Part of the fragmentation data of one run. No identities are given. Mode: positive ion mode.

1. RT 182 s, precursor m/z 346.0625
(158.0979 | 12), (203.0223 | 12), (207.0625 | 14), (230.9412 | 13), (320.8936 | 11), (323.9493 | 12), (324.0786 | 13), (332.0530 | 17), (333.0588 | 21), (346.0580 | 100).

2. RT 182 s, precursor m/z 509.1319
(175.0366 | 40), (177.0511 | 32), (191.0802 | 23), (207.0644 | 69), (307.1250 | 34), (370.1265 | 22), (377.0520 | 26), (395.0625 | 18), (494.1771 | 50), (509.1281 | 100).

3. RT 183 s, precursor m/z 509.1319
(177.0537 | 70), (191.0805 | 19), (207.0648 | 56), (208.0691 | 23), (307.1264 | 26), (337.0556 | 16), (451.1687 | 16), (494.1761 | 100), (495.1776 | 24), (509.1337 | 48).

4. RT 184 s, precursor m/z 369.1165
(175.0383 | 66), (207.0612 | 100), (208.0695 | 26), (289.1391 | 18), (299.1075 | 18), (327.1582 | 20), (348.1132 | 29), (349.0788 | 20), (351.1091 | 26), (369.1129 | 50).

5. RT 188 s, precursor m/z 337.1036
(81.0257 | 8), (177.0554 | 12), (238.0948 | 7), (252.0399 | 8), (263.0497 | 8), (294.0628 | 11), (294.9290 | 11), (311.1044 | 7), (321.0961 | 13), (337.1007 | 100).

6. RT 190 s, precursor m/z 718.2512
(137.0576 | 14), (151.0362 | 15), (177.0555 | 12), (181.0505 | 15), (191.0694 | 61), (209.0782 | 100), (210.0823 | 21), (387.1427 | 80), (388.1404 | 18), (417.1542 | 20).

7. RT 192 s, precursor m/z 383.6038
(139.9996 | 33), (158.0115 | 25), (186.0017 | 28), (201.0537 | 29), (204.0195 | 48), (222.0272 | 100), (353.0980 | 56), (354.1021 | 33), (365.0898 | 31), (366.1098 | 56).

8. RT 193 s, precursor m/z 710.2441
(153.0522 | 64), (177.0521 | 42), (265.0830 | 19), (325.1047 | 21), (353.1004 | 29), (468.1297 | 100), (469.1289 | 28), (500.1564 | 65), (501.1519 | 27), (530.1670 | 76).

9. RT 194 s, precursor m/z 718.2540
(137.0580 | 18), (151.0368 | 40), (177.0536 | 36), (181.0484 | 18), (191.0701 | 87), (209.0787 | 100), (223.0404 | 17), (355.1139 | 15), (387.1426 | 80), (388.1457 | 18).

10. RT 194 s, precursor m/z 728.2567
(153.0527 | 97), (177.0538 | 52), (201.0555 | 56), (207.0653 | 45), (325.1095 | 59), (353.0999 | 69), (365.1167 | 34), (500.1563 | 100), (530.1574 | 89), (531.1736 | 39).

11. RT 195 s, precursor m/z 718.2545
(137.0585 | 15), (151.0385 | 28), (177.0547 | 42), (181.0850 | 14), (191.0687 | 55), (209.0803 | 100), (355.1116 | 16), (387.1443 | 80), (388.1478 | 20), (417.1515 | 18).

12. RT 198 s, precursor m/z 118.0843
(78.9804 | 6), (118.0839 | 100).

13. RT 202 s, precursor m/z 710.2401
(153.0526 | 70), (177.0525 | 100), (293.0782 | 34), (323.0913 | 26), (326.1357 | 34), (468.1205 | 35), (500.1552 | 67), (530.1655 | 58), (531.1639 | 47), (694.2475 | 32).

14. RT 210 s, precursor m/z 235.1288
(161.0343 | 8), (197.0511 | 8), (209.9989 | 11), (212.9574 | 14), (214.9099 | 8), (222.9425 | 8), (229.0830 | 9), (229.9900 | 8), (231.9173 | 9), (235.1280 | 100).

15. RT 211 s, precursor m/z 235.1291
(142.9915 | 6), (168.9819 | 6), (202.2571 | 7), (203.0783 | 7), (206.9807 | 7), (210.1375 | 6), (212.9626 | 11), (213.9217 | 7), (217.9153 | 6), (235.1270 | 100).

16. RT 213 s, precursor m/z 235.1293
(76.9707 | 7), (155.0658 | 7), (160.0480 | 8), (174.0746 | 8), (177.1266 | 7), (191.1090 | 8), (196.9152 | 8), (207.0324 | 8), (229.9906 | 9), (235.1273 | 100).

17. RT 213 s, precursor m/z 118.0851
(106.4937 | 11), (118.0860 | 100).

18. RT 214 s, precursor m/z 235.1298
(115.0729 | 8), (119.0706 | 7), (145.0987 | 7), (167.0061 | 7), (199.9144 | 8), (205.0657 | 7), (212.9693 | 6), (228.9617 | 7), (231.0128 | 6), (235.1316 | 100).

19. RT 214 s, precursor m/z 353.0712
(189.0510 | 18), (251.0803 | 16), (265.0497 | 18), (283.0387 | 16), (299.0146 | 16), (305.0773 | 40), (325.1075 | 24), (331.0814 | 22), (337.1121 | 28), (353.0705 | 100).

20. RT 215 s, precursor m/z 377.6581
(340.6619 | 5), (354.6546 | 11), (355.1573 | 5), (355.6567 | 3), (359.6504 | 10), (362.6516 | 11), (363.1496 | 5), (368.6523 | 19), (369.1544 | 5), (377.6582 | 100).

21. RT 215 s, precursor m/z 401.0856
(105.0323 | 100), (107.0872 | 11), (121.0265 | 15), (167.0700 | 12), (191.0549 | 13), (277.9601 | 12), (279.0466 | 11), (338.0952 | 13), (370.6690 | 12), (399.2169 | 14).

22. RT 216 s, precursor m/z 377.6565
(331.1502 | 2), (347.6534 | 2), (353.6516 | 10), (354.1486 | 3), (354.6525 | 8), (355.1543 | 2), (362.6544 | 3), (363.1481 | 2), (369.1540 | 4), (377.6581 | 100).

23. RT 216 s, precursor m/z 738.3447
(377.6596 | 14), (378.1639 | 6), (692.3370 | 6), (708.3267 | 6), (720.3279 | 7), (735.3341 | 9), (735.8370 | 6), (736.2906 | 4), (736.3637 | 48), (738.3444 | 100).

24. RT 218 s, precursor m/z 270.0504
(105.0322 | 100), (106.0327 | 10), (116.9839 | 8), (127.0796 | 6), (131.0003 | 6), (158.9928 | 9), (197.0076 | 23), (215.0231 | 37), (239.0200 | 13), (257.0260 | 19).

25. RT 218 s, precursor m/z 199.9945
(117.9575 | 11), (133.0938 | 11), (143.0085 | 14), (169.0533 | 14), (170.9614 | 26), (174.9864 | 13), (176.9695 | 28), (193.9773 | 15), (197.0568 | 13), (199.9940 | 100).

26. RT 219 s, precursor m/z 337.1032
(189.0634 | 8), (207.0638 | 7), (209.1005 | 7), (290.0490 | 9), (305.0771 | 10), (309.1143 | 8), (314.9292 | 11), (326.9274 | 7), (335.1358 | 12), (337.1031 | 100).

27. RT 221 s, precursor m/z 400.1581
(105.0316 | 11), (116.0468 | 9), (134.0581 | 100), (135.0614 | 20), (152.0660 | 9), (153.0706 | 5), (296.1095 | 40), (297.1084 | 8), (372.1086 | 8), (400.1583 | 42).

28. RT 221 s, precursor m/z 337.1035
(245.0623 | 9), (251.9283 | 8), (271.1261 | 10), (278.0901 | 9), (294.9162 | 9), (312.9193 | 13), (315.1272 | 8), (318.1276 | 12), (322.0738 | 12), (337.1035 | 100).

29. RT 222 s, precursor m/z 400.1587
(114.0716 | 7), (134.0578 | 100), (177.0571 | 8), (179.0698 | 8), (207.0635 | 8), (217.0824 | 8), (278.0988 | 9), (296.0752 | 10), (296.1110 | 33), (378.0812 | 8).

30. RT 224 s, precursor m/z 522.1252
(137.0588 | 6), (177.0505 | 10), (231.0530 | 11), (274.0702 | 100), (275.0758 | 22), (293.0667 | 8), (498.4973 | 16), (507.4926 | 19), (520.1564 | 7), (522.1235 | 59).

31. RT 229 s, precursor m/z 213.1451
(84.9585 | 28), (125.9850 | 11), (133.9750 | 10), (143.9913 | 13), (162.0067 | 14), (181.9721 | 11), (189.9924 | 10), (193.9469 | 11), (199.9728 | 10), (213.1434 | 100).

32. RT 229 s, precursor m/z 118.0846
(100.8974 | 13), (118.0856 | 100).

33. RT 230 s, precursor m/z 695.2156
(207.0653 | 8), (273.1490 | 12), (328.1523 | 18), (331.0844 | 17), (337.1048 | 9), (356.0898 | 16), (389.1214 | 100), (390.1238 | 26), (391.1087 | 8), (695.2159 | 49).

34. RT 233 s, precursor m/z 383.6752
(313.1351 | 1), (354.6741 | 1), (360.6731 | 1), (368.6688 | 4), (369.1688 | 2), (369.6785 | 3), (374.6695 | 13), (375.1710 | 3), (376.6741 | 1), (383.6750 | 100).

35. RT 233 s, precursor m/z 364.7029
(86.0953 | 100), (87.0985 | 19), (131.0519 | 16), (136.0705 | 26), (193.0953 | 21), (224.0993 | 18), (242.1163 | 14), (282.1491 | 35), (308.1562 | 19), (323.3495 | 23).

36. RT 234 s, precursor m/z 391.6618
(194.1188 | 10), (212.0754 | 7), (291.0114 | 8), (312.1156 | 13), (334.1556 | 9), (360.1405 | 8), (376.6516 | 13), (382.6591 | 14), (383.1456 | 21), (391.6599 | 100).

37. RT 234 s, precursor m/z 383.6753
(313.1343 | 2), (360.6749 | 3), (361.6767 | 1), (368.6714 | 5), (369.6791 | 3), (370.1818 | 1), (374.6706 | 11), (375.1704 | 6), (375.6717 | 1), (383.6758 | 100).

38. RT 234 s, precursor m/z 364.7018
(86.0946 | 100), (130.0659 | 12), (136.0719 | 13), (138.1265 | 13), (185.0870 | 21), (195.1110 | 21), (242.1079 | 11), (332.1719 | 18), (354.1743 | 10), (363.1746 | 17).

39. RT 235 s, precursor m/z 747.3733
(374.6724 | 10), (383.6760 | 100), (384.1767 | 46), (384.6759 | 14), (609.2950 | 6), (720.3635 | 9), (722.3948 | 10), (732.3718 | 14), (733.3595 | 6), (747.3753 | 79).

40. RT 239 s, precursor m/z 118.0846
(103.5319 | 8), (105.5384 | 10), (115.5018 | 7), (118.0847 | 100).

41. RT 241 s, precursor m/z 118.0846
(91.0298 | 8), (118.0840 | 100).

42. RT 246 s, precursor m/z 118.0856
(78.9849 | 9), (104.0115 | 12), (108.0358 | 15), (113.9635 | 6), (118.0838 | 100).

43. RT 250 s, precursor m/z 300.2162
(88.0644 | 8), (128.0683 | 68), (142.0850 | 19), (147.0454 | 8), (188.0903 | 36), (207.0693 | 9), (248.9362 | 9), (258.0448 | 23), (286.0421 | 24), (300.2128 | 100).

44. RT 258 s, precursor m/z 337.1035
(158.1630 | 13), (205.0927 | 13), (223.1173 | 14), (258.1255 | 13), (279.0823 | 18), (294.9139 | 42), (310.9120 | 13), (312.9194 | 17), (314.9217 | 13), (337.1005 | 100).

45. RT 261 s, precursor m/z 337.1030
(145.0140 | 13), (270.9103 | 8), (276.9077 | 8), (298.8512 | 10), (305.0703 | 9), (312.9315 | 11), (317.0135 | 9), (321.1213 | 8), (327.6529 | 11), (337.1029 | 100).

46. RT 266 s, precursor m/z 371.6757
(177.1004 | 2), (326.6648 | 2), (328.1500 | 2), (335.6642 | 3), (340.6533 | 5), (341.1593 | 2), (349.6662 | 9), (350.1703 | 3), (362.6718 | 3), (371.6752 | 100).

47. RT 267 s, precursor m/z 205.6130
(157.0882 | 16), (171.1069 | 14), (176.0959 | 11), (181.0533 | 10), (185.0459 | 12), (185.1015 | 38), (192.9365 | 9), (194.0740 | 13), (194.1055 | 100), (203.1107 | 71).

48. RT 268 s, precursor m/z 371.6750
(177.0487 | 5), (181.0123 | 9), (269.1130 | 5), (299.0548 | 5), (340.6590 | 5), (342.0680 | 5), (343.0764 | 46), (349.6638 | 11), (357.0768 | 8), (371.6789 | 100).

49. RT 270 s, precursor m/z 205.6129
(120.0797 | 19), (133.0604 | 15), (140.0755 | 16), (143.9994 | 17), (147.1164 | 12), (148.0811 | 13), (161.0938 | 13), (185.1039 | 49), (194.1037 | 63), (203.1116 | 100).

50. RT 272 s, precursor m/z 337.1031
(185.1139 | 7), (261.8791 | 9), (271.1062 | 9), (284.2363 | 8), (288.9266 | 8), (294.9208 | 10), (309.0770 | 8), (312.9297 | 14), (328.3892 | 10), (337.1060 | 100).

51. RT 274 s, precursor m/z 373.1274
(195.1498 | 16), (203.0863 | 13), (207.8930 | 16), (261.0091 | 14), (333.9023 | 16), (343.0796 | 48), (354.8777 | 14), (357.0939 | 14), (370.8838 | 16), (373.1232 | 100).

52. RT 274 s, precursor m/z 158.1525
(74.9363 | 6), (106.9913 | 11), (116.9759 | 11), (124.9713 | 7), (133.9789 | 25), (134.0369 | 10), (135.9797 | 13), (142.9837 | 25), (154.9898 | 10), (158.1512 | 100).

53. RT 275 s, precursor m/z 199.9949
(116.9744 | 14), (125.0023 | 33), (158.0055 | 16), (158.9713 | 16), (175.9712 | 28), (176.9769 | 78), (184.9560 | 21), (185.0436 | 17), (194.9856 | 18), (199.9950 | 100).

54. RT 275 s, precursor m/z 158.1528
(106.9904 | 11), (125.0000 | 35), (133.9806 | 26), (134.9725 | 13), (135.9352 | 4), (142.9878 | 11), (148.0199 | 9), (158.1501 | 100).

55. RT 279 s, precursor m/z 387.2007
(81.0318 | 9), (109.0283 | 16), (127.0377 | 100), (159.0878 | 8), (175.1437 | 9), (231.0464 | 34), (313.1122 | 8), (322.3482 | 7), (353.8781 | 9), (387.1970 | 9).

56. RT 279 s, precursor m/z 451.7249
(245.1365 | 2), (310.1508 | 4), (311.1579 | 2), (353.1855 | 3), (381.1877 | 2), (388.8910 | 2), (402.2172 | 2), (437.7282 | 2), (442.7219 | 3), (451.7249 | 100).

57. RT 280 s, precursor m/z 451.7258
(192.0655 | 2), (261.1167 | 2), (296.1307 | 1), (310.1450 | 3), (315.6671 | 3), (345.6811 | 1), (352.6782 | 3), (437.7287 | 1), (438.2224 | 3), (451.7248 | 100).

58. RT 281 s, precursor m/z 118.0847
(100.0793 | 10), (118.0840 | 100).

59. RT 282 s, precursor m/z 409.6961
(130.0639 | 11), (131.0674 | 2), (170.0574 | 2), (345.1619 | 1), (360.1823 | 1), (374.1781 | 1), (388.8947 | 2), (395.7048 | 2), (396.1981 | 2), (409.6967 | 100).

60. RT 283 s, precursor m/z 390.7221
(86.0950 | 100), (129.0651 | 32), (130.0635 | 54), (143.0802 | 21), (159.0885 | 28), (200.1018 | 25), (256.1434 | 24), (284.1355 | 42), (334.1732 | 32), (355.1994 | 20).

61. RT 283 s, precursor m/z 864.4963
(245.1270 | 16), (337.1841 | 30), (409.6930 | 32), (450.2734 | 24), (521.3024 | 17), (620.3757 | 26), (765.4279 | 15), (802.4185 | 18), (818.3871 | 62), (864.4940 | 100).

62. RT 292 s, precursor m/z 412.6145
(299.0304 | 31), (333.1791 | 19), (357.0636 | 19), (370.8831 | 24), (371.0607 | 43), (371.8781 | 23), (388.8896 | 48), (401.1039 | 100), (402.1005 | 20), (410.1142 | 66).

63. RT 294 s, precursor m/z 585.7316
(130.0640 | 13), (159.0844 | 3), (423.6873 | 3), (492.6876 | 3), (493.1925 | 4), (528.2096 | 4), (529.1877 | 4), (576.7325 | 3), (578.7343 | 3), (585.7334 | 100).

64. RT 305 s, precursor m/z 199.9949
(84.9596 | 8), (129.0635 | 11), (135.9476 | 9), (140.9558 | 11), (158.0033 | 15), (175.9729 | 9), (176.0081 | 8), (176.9773 | 22), (185.0391 | 8), (199.9951 | 100).

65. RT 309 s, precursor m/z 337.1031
(133.0621 | 9), (165.0863 | 9), (225.0910 | 11), (276.9042 | 19), (294.9102 | 12), (294.9288 | 12), (296.8758 | 11), (312.9289 | 15), (335.1745 | 13), (337.0997 | 100).

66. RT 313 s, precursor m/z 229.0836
(131.0465 | 6), (174.0635 | 6), (175.0354 | 6), (186.0599 | 6), (187.0383 | 16), (189.0507 | 4), (212.0777 | 5), (213.0496 | 4), (214.0588 | 10), (229.0828 | 100).

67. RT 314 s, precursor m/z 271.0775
(179.9971 | 22), (204.0192 | 32), (219.0418 | 57), (233.0391 | 100), (242.0086 | 24), (244.0341 | 34), (251.0374 | 43), (252.0598 | 43), (253.0639 | 30), (256.1433 | 29).

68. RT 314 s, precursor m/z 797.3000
(395.0729 | 5), (395.1666 | 100), (396.0834 | 2), (396.1714 | 20), (397.1695 | 3), (410.0945 | 2), (425.1203 | 23), (426.1204 | 4), (427.1223 | 1), (466.1413 | 1).

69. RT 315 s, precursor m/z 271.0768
(171.0683 | 17), (197.8962 | 18), (204.0401 | 18), (233.0396 | 100), (242.0453 | 42), (251.0370 | 34), (252.0536 | 59), (257.0665 | 24), (259.0795 | 27), (260.0713 | 43).

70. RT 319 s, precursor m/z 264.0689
(184.0371 | 54), (197.0092 | 51), (212.0329 | 100), (241.0564 | 70), (243.0563 | 76), (244.0318 | 78), (245.0505 | 57), (251.0549 | 62), (254.0771 | 78), (264.0665 | 94).

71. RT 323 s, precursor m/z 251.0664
(181.0590 | 6), (193.1239 | 6), (200.9449 | 14), (203.0313 | 5), (218.9548 | 8), (221.2281 | 6), (227.0519 | 6), (234.9207 | 11), (245.0492 | 5), (251.0645 | 100).

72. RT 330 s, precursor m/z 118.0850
(94.0091 | 10), (98.0580 | 7), (101.1164 | 4), (118.0839 | 100).

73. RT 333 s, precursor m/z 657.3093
(187.0961 | 3), (227.0841 | 7), (245.1363 | 6), (250.9049 | 2), (267.1283 | 2), (413.1769 | 24), (414.1822 | 6), (453.2103 | 9), (454.2118 | 2), (657.3091 | 100).

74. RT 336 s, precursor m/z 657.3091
(169.0784 | 2), (187.0946 | 4), (227.0893 | 7), (245.1335 | 4), (267.1245 | 3), (413.1760 | 17), (414.1737 | 3), (453.2083 | 8), (454.2107 | 3), (657.3091 | 100).

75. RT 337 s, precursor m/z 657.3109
(187.0977 | 4), (227.0867 | 7), (228.0889 | 3), (245.1330 | 3), (267.1177 | 5), (413.1764 | 12), (414.1830 | 3), (453.2126 | 8), (599.3021 | 3), (657.3079 | 100).

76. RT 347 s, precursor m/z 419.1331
(263.8768 | 8), (286.8820 | 6), (331.0476 | 5), (361.0916 | 7), (389.0836 | 23), (390.0933 | 8), (403.2156 | 13), (404.1097 | 15), (417.2144 | 100), (419.1288 | 73).

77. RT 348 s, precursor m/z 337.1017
(97.9984 | 7), (249.8944 | 6), (286.9121 | 6), (294.9147 | 11), (295.0408 | 5), (308.9005 | 6), (326.9427 | 8), (331.3464 | 6), (335.2197 | 42), (337.1018 | 100).

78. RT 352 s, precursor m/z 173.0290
(84.9585 | 12), (119.0124 | 13), (122.0195 | 45), (130.0365 | 8), (132.0015 | 9), (133.9261 | 8), (143.9752 | 11), (149.0282 | 13), (150.0130 | 100), (168.0192 | 16).

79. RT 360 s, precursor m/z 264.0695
(203.0135 | 44), (210.0119 | 49), (226.0266 | 69), (234.0443 | 56), (235.0353 | 87), (243.0547 | 49), (243.8249 | 47), (244.9318 | 56), (253.0659 | 100), (261.0407 | 56).

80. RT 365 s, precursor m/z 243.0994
(131.0466 | 23), (135.0824 | 7), (175.0378 | 17), (183.0813 | 7), (185.0593 | 7), (189.0537 | 41), (191.9433 | 7), (199.0401 | 8), (201.0543 | 23), (243.0980 | 100).

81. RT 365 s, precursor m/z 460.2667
(85.0264 | 9), (119.0838 | 87), (120.0841 | 14), (129.0563 | 6), (135.0798 | 53), (147.0629 | 11), (281.1378 | 17), (415.2093 | 100), (416.2106 | 21), (460.2690 | 73).

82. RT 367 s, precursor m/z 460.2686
(119.0847 | 100), (135.0778 | 14), (281.1405 | 15), (352.8661 | 13), (360.2973 | 10), (383.4307 | 10), (415.2061 | 59), (416.2156 | 26), (417.9922 | 11), (460.2725 | 45).

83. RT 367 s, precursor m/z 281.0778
(178.0493 | 12), (194.9431 | 15), (221.9167 | 12), (228.0316 | 12), (234.9931 | 12), (238.9202 | 12), (241.0670 | 13), (251.9094 | 16), (260.8806 | 12), (281.0766 | 100).

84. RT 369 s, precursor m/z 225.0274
(126.0105 | 15), (138.0364 | 11), (141.0121 | 100), (184.9659 | 20), (202.0127 | 46), (203.0391 | 13), (211.0170 | 60), (212.0155 | 33), (214.0141 | 44), (223.0284 | 19).

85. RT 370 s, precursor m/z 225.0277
(105.0316 | 28), (141.0124 | 100), (174.9870 | 29), (186.9632 | 20), (202.0096 | 40), (203.0110 | 37), (211.0171 | 67), (212.0158 | 64), (214.0209 | 27), (223.0275 | 39).

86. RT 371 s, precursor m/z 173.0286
(122.0214 | 13), (126.9271 | 11), (130.0072 | 8), (131.9779 | 10), (132.0014 | 45), (132.9213 | 7), (150.0130 | 100), (151.0205 | 9), (158.0402 | 14), (170.0373 | 10).

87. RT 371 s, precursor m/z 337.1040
(214.9204 | 8), (257.1235 | 8), (269.0182 | 11), (286.8954 | 9), (291.9041 | 9), (318.0490 | 9), (319.2158 | 8), (335.0113 | 11), (335.2146 | 34), (337.1082 | 100).

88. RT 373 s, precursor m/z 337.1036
(150.9889 | 14), (230.0303 | 10), (253.9682 | 11), (260.0357 | 10), (269.9172 | 16), (271.0814 | 10), (294.9134 | 14), (335.1702 | 10), (335.2232 | 77), (337.1021 | 100).

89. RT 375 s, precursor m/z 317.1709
(109.0990 | 7), (149.0576 | 11), (156.0605 | 7), (186.9897 | 10), (198.9556 | 8), (223.9284 | 7), (230.9337 | 8), (249.0916 | 7), (308.9012 | 7), (317.1717 | 100).

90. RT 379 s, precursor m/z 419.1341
(224.9700 | 16), (232.2622 | 16), (248.9517 | 16), (308.9029 | 22), (355.0172 | 16), (365.8174 | 16), (388.8979 | 19), (389.0391 | 17), (389.0820 | 45), (419.1376 | 100).

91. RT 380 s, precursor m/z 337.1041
(85.0636 | 9), (192.9088 | 9), (238.8796 | 8), (260.9134 | 7), (280.9403 | 8), (285.9214 | 8), (294.9201 | 10), (310.9077 | 8), (335.2168 | 40), (337.1025 | 100).

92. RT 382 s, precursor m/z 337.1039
(133.0946 | 10), (230.9245 | 9), (294.9169 | 16), (295.9525 | 11), (308.9010 | 10), (312.8888 | 12), (312.9126 | 10), (333.9008 | 11), (335.2189 | 30), (337.1044 | 100).

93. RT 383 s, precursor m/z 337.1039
(93.0715 | 8), (134.9314 | 12), (173.0123 | 9), (235.9136 | 11), (258.9120 | 9), (267.9160 | 9), (294.9190 | 11), (299.9048 | 8), (335.2222 | 33), (337.1042 | 100).

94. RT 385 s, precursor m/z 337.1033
(142.0709 | 7), (262.1176 | 6), (276.9178 | 10), (294.8836 | 7), (306.9911 | 7), (308.9022 | 11), (326.9052 | 7), (330.9340 | 6), (331.9159 | 6), (337.1043 | 100).

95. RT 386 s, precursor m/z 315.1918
(99.0788 | 4), (149.0240 | 3), (149.0592 | 18), (150.0641 | 4), (198.9568 | 3), (271.9074 | 3), (272.9165 | 3), (275.7703 | 4), (281.9600 | 3), (315.1959 | 100).

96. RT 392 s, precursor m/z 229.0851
(159.0428 | 4), (171.0433 | 4), (175.0356 | 7), (185.0502 | 7), (187.0384 | 3), (194.0498 | 3), (194.9884 | 5), (213.0575 | 12), (214.0665 | 7), (229.0830 | 100).

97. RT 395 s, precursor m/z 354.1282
(259.2984 | 15), (271.0434 | 13), (284.0519 | 69), (298.0684 | 24), (299.9073 | 13), (311.0360 | 14), (311.0907 | 16), (323.8956 | 15), (324.0872 | 45), (354.1329 | 100).

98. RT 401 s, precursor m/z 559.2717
(111.0356 | 10), (169.0870 | 21), (187.0924 | 46), (227.1226 | 18), (373.1796 | 37), (377.0731 | 10), (476.7341 | 11), (507.4877 | 11), (518.6815 | 10), (559.2758 | 100).

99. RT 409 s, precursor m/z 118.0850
(76.9229 | 5), (96.5329 | 9), (105.5185 | 7), (108.5173 | 7), (114.9786 | 5), (115.7172 | 3), (118.0846 | 100).

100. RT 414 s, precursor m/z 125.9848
(84.9590 | 100), (102.9548 | 8), (102.9703 | 22), (102.9895 | 8), (111.9920 | 23), (120.9780 | 8).

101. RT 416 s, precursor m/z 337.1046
(242.9179 | 10), (276.9088 | 9), (279.0323 | 9), (286.1228 | 10), (295.0112 | 9), (303.8642 | 10), (308.9052 | 21), (311.8750 | 11), (335.1150 | 9), (337.1033 | 100).

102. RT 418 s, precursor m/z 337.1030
(195.9624 | 14), (230.8737 | 11), (270.9112 | 10), (294.9192 | 23), (308.9031 | 14), (314.6755 | 15), (325.0679 | 16), (329.8954 | 11), (335.2184 | 14), (337.1023 | 100).

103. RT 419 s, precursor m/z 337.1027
(83.0849 | 7), (236.8546 | 9), (260.9178 | 8), (272.8965 | 14), (293.9355 | 10), (298.2653 | 8), (299.8937 | 15), (307.2294 | 10), (310.9608 | 8), (337.1033 | 100).

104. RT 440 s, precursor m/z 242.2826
(85.1018 | 11), (111.0722 | 8), (130.9988 | 11), (165.1746 | 8), (188.0694 | 8), (211.9558 | 11), (213.0975 | 8), (214.0501 | 11), (222.9530 | 11), (242.2794 | 100).

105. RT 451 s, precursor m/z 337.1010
(133.0668 | 9), (159.0574 | 8), (175.1317 | 7), (267.0054 | 8), (275.8573 | 7), (299.8899 | 12), (308.9036 | 8), (312.8862 | 7), (314.8533 | 8), (337.1022 | 100).

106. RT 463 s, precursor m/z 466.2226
(136.9292 | 47), (154.9415 | 20), (172.9500 | 34), (190.9655 | 37), (200.9425 | 33), (218.9560 | 100), (226.9226 | 19), (331.0799 | 30), (342.8828 | 19), (443.2161 | 49).

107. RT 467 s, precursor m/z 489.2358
(136.9313 | 28), (154.9378 | 37), (172.9506 | 26), (190.9635 | 47), (200.9465 | 22), (218.9514 | 42), (303.0870 | 28), (331.0898 | 19), (443.2093 | 100), (444.2015 | 15).

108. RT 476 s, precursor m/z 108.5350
(79.5152 | 10), (87.0038 | 17), (88.1796 | 6), (97.5358 | 11), (98.5097 | 100), (106.0125 | 7).

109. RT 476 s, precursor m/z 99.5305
(89.9430 | 100), (96.0080 | 71).

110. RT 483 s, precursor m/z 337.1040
(166.9691 | 7), (177.0586 | 7), (202.0068 | 8), (246.8983 | 8), (270.9381 | 13), (281.8730 | 7), (291.9085 | 8), (297.8994 | 9), (308.9071 | 14), (337.1018 | 100).

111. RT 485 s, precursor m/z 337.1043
(175.0389 | 10), (250.9570 | 12), (272.8625 | 15), (288.8941 | 10), (290.8967 | 9), (299.9034 | 10), (306.0894 | 13), (308.9071 | 28), (329.8870 | 12), (337.1037 | 100).

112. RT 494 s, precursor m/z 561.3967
(107.0465 | 4), (176.9790 | 4), (348.8560 | 4), (351.3637 | 4), (366.8864 | 4), (368.3318 | 4), (446.8419 | 5), (513.8714 | 4), (524.8656 | 5), (561.3970 | 100).

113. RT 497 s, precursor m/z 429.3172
(269.9181 | 7), (301.1720 | 6), (301.9043 | 9), (303.1324 | 7), (322.8239 | 6), (334.3936 | 7), (347.3629 | 6), (364.8344 | 11), (380.8612 | 6), (429.3172 | 100).

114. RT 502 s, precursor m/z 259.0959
(82.9913 | 27), (189.0471 | 27), (198.9173 | 26), (205.0468 | 43), (217.0465 | 26), (229.0538 | 48), (230.9267 | 28), (234.9415 | 39), (235.9377 | 33), (252.9484 | 100).

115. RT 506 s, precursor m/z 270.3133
(80.9492 | 10), (85.0993 | 9), (199.0765 | 11), (215.0773 | 12), (219.9539 | 11), (236.9176 | 12), (243.1024 | 9), (266.1689 | 17), (266.9979 | 10), (270.3107 | 100).

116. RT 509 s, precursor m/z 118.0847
(76.9248 | 6), (118.0847 | 100).

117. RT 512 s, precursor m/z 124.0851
(84.9601 | 15), (100.0348 | 3), (102.9690 | 4), (115.0094 | 5), (124.0857 | 100).

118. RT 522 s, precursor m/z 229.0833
(129.0690 | 4), (163.0382 | 5), (163.9406 | 4), (174.9658 | 4), (175.0369 | 6), (181.9459 | 10), (185.0438 | 7), (187.0396 | 9), (196.1178 | 6), (229.0833 | 100).

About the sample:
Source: Citrus sinensis
Acquired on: maXis 4G
Preparation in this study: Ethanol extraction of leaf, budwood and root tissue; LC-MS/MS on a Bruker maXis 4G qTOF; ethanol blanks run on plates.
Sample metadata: strain: Temple scion; disease rating: 3; material: Roots; extract: ethanol; genotype: rootstock Cleopatra Mandarin; setting: orchard grove
Data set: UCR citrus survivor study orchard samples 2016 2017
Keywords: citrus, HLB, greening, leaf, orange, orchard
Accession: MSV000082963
